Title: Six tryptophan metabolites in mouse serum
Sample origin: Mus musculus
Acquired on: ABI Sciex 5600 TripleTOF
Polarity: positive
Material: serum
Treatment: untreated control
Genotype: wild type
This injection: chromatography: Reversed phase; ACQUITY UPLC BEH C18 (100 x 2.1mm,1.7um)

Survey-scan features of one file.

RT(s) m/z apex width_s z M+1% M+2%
511 327.179 4.5e2 14 - - -
511 368.270 2.3e2 24 - - -
511 154.967 2.2e2 24 - - -
511 397.189 2.2e2 24 - - -
511 373.188 2.2e2 48 - - -
511 145.955 2.1e2 19 - - -
511 459.258 2.0e2 17 - - -
511 249.184 1.9e2 12 - - -
511 184.986 1.9e2 12 - - -
511 203.053 1.6e2 21 - - -
511 146.059 1.5e2 26 - - -
511 414.273 1.4e2 36 - - -
511 85.941 1.3e2 62 - - -
511 301.127 1.3e2 17 - - -
511 56.049 1.3e2 19 - - -
511 69.993 1.2e2 17 - - -
511 99.969 1.2e2 78 - - -
513 249.110 4.9e2 10 - - -
513 279.158 1.2e2 21 - - -
516 157.122 1.1e3 7 - - -
516 197.115 5.8e2 10 - - -
516 287.147 1.1e2 33 - - -
516 56.964 8.6e1 21 - - -
516 258.886 8.0e1 17 - - -
518 821.382 2.9e2 29 - - -
518 153.091 1.7e2 21 - - -
520 489.303 6.3e2 12 - - -
520 309.228 5.9e2 26 - - -
520 332.214 4.7e2 26 - - -
520 401.216 4.5e2 26 - - -
520 236.939 3.1e2 21 - - -
520 239.091 2.7e2 24 - - -
520 370.357 2.6e2 7 - - -
520 172.978 2.6e2 21 - - -
520 253.143 2.6e2 90 - - -
520 371.203 2.5e2 31 - - -
520 583.404 2.4e2 10 - - -
520 130.158 2.1e2 10 - - -
520 275.890 2.0e2 33 - - -
520 216.130 1.8e2 26 - - -
520 251.186 1.8e2 83 - - -
520 338.221 1.7e2 21 - - -
520 214.114 1.5e2 52 - - -
520 100.956 1.4e2 38 - - -
520 90.507 9.5e1 19 - - -
523 341.094 1.5e3 12 - - -
523 292.213 6.3e2 10 - - -
523 211.133 3.6e2 12 - - -
523 337.052 2.2e2 17 - - -
525 291.119 9.4e2 10 - - -
525 301.073 9.2e2 14 - - -
525 247.092 8.0e2 12 - - -
525 241.075 7.8e2 7 - - -
525 121.101 7.8e2 12 - - -
525 267.124 4.0e2 17 - - -
525 355.137 2.4e2 12 - - -
525 309.132 1.8e2 36 - - -
525 569.388 1.1e2 21 - - -
528 331.210 1.5e3 24 - - -
528 171.101 4.3e2 17 - - -
528 249.111 4.1e2 14 - - -
528 125.096 3.9e2 14 - - -
528 167.106 3.4e2 14 - - -
528 178.071 3.1e2 17 - - -
528 990.599 1.2e2 29 - - -
530 283.153 5.5e2 10 - - -
530 184.115 4.2e2 7 - - -
530 128.951 3.8e2 219 - - -
530 511.348 2.6e2 24 - - -
530 454.305 2.0e2 14 - - -
530 61.007 2.0e2 138 - - -
530 385.221 2.0e2 26 - - -
530 352.242 1.9e2 21 - - -
530 279.095 1.8e2 29 - - -
530 195.912 1.7e2 45 - - -
530 205.086 1.7e2 14 - - -
530 249.184 1.5e2 26 - - -
530 279.183 1.5e2 38 - - -
530 307.154 1.3e2 21 - - -
530 221.152 1.3e2 19 - - -
532 271.153 7.1e2 40 - - -
532 431.264 5.5e2 48 - - -
532 387.237 5.2e2 14 - - -
532 89.939 3.3e2 40 - - -
532 357.191 3.2e2 17 - - -
532 193.122 2.9e2 17 - - -
532 124.087 2.8e2 45 - - -
532 493.299 2.4e2 19 - - -
532 156.966 2.1e2 114 - - -
532 310.230 2.1e2 14 - - -
532 505.337 2.1e2 52 - - -
532 191.105 2.0e2 21 - - -
532 56.012 2.0e2 233 - - -
532 149.023 1.8e2 67 - - -
532 245.100 1.5e2 17 - - -
532 503.317 1.3e2 29 - - -
532 390.252 9.1e1 12 - - -
532 213.074 8.8e1 14 - - -
532 161.097 8.4e1 21 - - -
535 130.966 1.3e3 124 - - -
